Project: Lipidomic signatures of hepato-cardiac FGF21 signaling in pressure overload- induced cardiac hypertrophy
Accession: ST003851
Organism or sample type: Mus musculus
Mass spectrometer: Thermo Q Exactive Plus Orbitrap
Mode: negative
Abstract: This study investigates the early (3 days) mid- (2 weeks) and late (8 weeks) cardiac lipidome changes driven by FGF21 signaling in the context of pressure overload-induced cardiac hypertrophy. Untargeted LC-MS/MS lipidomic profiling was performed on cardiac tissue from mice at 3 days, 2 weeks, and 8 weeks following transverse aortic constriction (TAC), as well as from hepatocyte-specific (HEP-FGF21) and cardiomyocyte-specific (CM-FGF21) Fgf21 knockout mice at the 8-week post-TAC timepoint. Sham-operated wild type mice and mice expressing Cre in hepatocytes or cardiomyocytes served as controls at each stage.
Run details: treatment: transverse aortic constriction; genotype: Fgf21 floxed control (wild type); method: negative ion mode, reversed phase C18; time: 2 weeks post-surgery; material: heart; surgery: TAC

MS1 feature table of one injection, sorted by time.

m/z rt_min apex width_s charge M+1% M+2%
220.887 0.08 1.4e5 4 - - -
222.884 0.08 9.6e4 4 - - -
218.988 0.42 9.0e4 12 - - -
206.988 0.55 2.7e5 6 - - -
156.980 0.55 2.6e5 8 - - -
271.003 0.55 1.6e5 9 - - -
208.984 0.55 1.4e5 4 - - -
183.004 0.55 1.0e5 4 - - -
168.989 0.55 6.5e4 8 - - -
247.022 0.58 3.1e5 10 - - -
171.065 0.58 2.5e5 10 - - -
159.065 0.58 1.8e5 8 - - -
187.977 0.58 1.8e5 6 - - -
417.018 0.58 1.1e5 8 - - -
185.081 0.58 9.2e4 10 - - -
231.009 0.58 8.5e4 8 - - -
157.049 0.58 8.1e4 10 - - -
201.075 0.58 7.2e4 9 - - -
275.957 0.61 3.5e5 6 1 24 -
178.977 0.61 3.3e5 10 - - -
173.925 0.61 3.3e5 6 - - -
244.964 0.61 3.2e5 7 1 26 -
187.097 0.61 2.7e5 8 - - -
173.081 0.61 2.5e5 8 - - -
231.931 0.61 2.4e5 9 - - -
276.954 0.61 2.4e5 7 - - -
160.891 0.61 2.1e5 8 - - -
203.004 0.61 1.8e5 6 - - -
161.893 0.61 1.7e5 8 - - -
201.985 0.61 1.6e5 6 - - -
454.927 0.61 1.5e5 9 - - -
262.910 0.61 1.4e5 8 - - -
211.097 0.61 1.3e5 6 - - -
187.082 0.61 1.2e5 7 - - -
256.911 0.61 1.2e5 6 - - -
201.957 0.61 1.1e5 8 - - -
201.112 0.61 7.6e4 12 - - -
306.910 0.65 3.0e5 13 - - -
297.878 0.65 2.6e5 10 - - -
500.920 0.65 1.7e5 8 1 53 65
291.947 0.65 1.5e5 7 - - -
263.917 0.65 1.3e5 31 - - -
158.892 0.65 1.3e5 15 - - -
299.876 0.65 1.1e5 13 - - -
243.906 0.65 1.0e5 6 - - -
308.905 0.65 9.1e4 7 - - -
187.941 0.65 8.3e4 8 - - -
288.937 0.65 7.2e4 11 - - -
186.887 0.65 7.1e4 6 - - -
187.888 0.65 7.1e4 22 - - -
215.128 0.65 6.6e4 5 - - -
229.144 0.65 6.6e4 13 - - -
451.271 0.68 3.3e5 5 1 24 -
156.894 0.68 2.7e5 13 - - -
159.893 0.68 2.5e5 14 - - -
229.861 0.68 1.9e5 25 - - -
204.940 0.68 1.7e5 15 - - -
164.894 0.68 1.6e5 14 - - -
228.853 0.68 1.6e5 6 - - -
421.886 0.68 1.5e5 21 - - -
290.950 0.68 1.3e5 7 - - -
202.939 0.68 1.2e5 17 - - -
190.887 0.68 1.2e5 14 - - -
198.941 0.68 9.4e4 13 - - -
216.853 0.68 9.1e4 10 - - -
420.890 0.68 9.1e4 10 - - -
184.889 0.68 7.0e4 16 - - -
203.940 0.68 6.8e4 15 - - -
206.942 0.68 6.5e4 13 - - -
287.904 0.69 3.0e5 24 - - -
201.940 0.69 9.9e4 19 - - -
188.887 0.69 8.1e4 17 - - -
200.939 0.69 7.0e4 10 - - -
453.286 0.71 1.1e5 9 1 31 -
253.144 0.71 9.6e4 11 - - -
265.145 0.71 7.3e4 5 - - -
407.281 0.72 1.8e5 6 1 29 -
407.157 0.73 3.6e5 5 1 25 13
309.171 0.73 3.4e5 5 1 14 -
311.223 0.73 1.2e5 7 - - -
475.131 0.73 9.5e4 5 - - -
361.152 0.73 9.3e4 4 - - -
501.323 0.73 7.8e4 6 - - -
391.107 0.73 7.5e4 4 - - -
215.845 0.75 3.7e5 18 - - -
376.099 0.75 1.1e5 4 - - -
438.099 0.75 8.1e4 5 - - -
392.094 0.75 7.5e4 5 - - -
422.886 0.75 7.2e4 15 - - -
510.079 0.75 7.1e4 4 - - -
243.913 0.75 6.9e4 34 - - -
235.134 0.75 6.8e4 5 - - -
193.926 0.76 3.8e5 7 - - -
241.144 0.76 1.1e5 5 - - -
265.148 0.76 7.8e4 8 - - -
422.105 0.76 7.3e4 4 - - -
396.099 0.76 6.7e4 5 - - -
199.864 0.77 1.2e5 20 - - -
313.239 0.79 1.2e5 6 - - -
311.164 0.80 2.2e5 6 1 13 30
